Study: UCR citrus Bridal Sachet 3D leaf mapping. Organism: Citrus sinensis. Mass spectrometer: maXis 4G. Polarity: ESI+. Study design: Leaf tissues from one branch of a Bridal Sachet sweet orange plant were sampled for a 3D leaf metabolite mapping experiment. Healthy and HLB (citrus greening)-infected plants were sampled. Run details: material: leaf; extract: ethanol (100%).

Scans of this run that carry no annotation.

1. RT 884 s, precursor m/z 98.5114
78.004   10;
82.997   9;
86.007   6;
87.003   100;
88.001   10;
90.952   7;
95.008   6;
96.010   85;
97.010   42

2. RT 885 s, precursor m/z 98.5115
77.998   7;
87.003   62;
88.003   5;
88.950   6;
90.008   7;
90.949   5;
94.028   7;
96.008   100

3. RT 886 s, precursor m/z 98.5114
77.997   12;
80.937   20;
86.002   9;
87.003   81;
88.955   11;
89.999   8;
90.947   11;
96.009   100

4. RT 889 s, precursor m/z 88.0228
78.000   90;
85.008   100

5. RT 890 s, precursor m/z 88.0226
77.997   100

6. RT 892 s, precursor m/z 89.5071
78.000   4;
82.997   3;
86.007   14;
87.003   100

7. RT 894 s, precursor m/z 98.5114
77.999   12;
82.994   4;
87.003   100;
88.005   5;
90.950   4;
95.010   5;
96.008   94;
97.010   8

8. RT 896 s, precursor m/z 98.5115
82.997   5;
86.005   14;
87.003   80;
88.001   5;
88.021   4;
95.012   8;
96.008   100;
97.009   6

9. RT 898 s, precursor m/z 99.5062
82.996   9;
87.004   100;
88.003   18;
90.948   30;
96.009   49;
97.009   12

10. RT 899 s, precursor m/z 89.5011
82.924   5;
85.005   6;
86.009   7;
86.981   6;
87.003   100
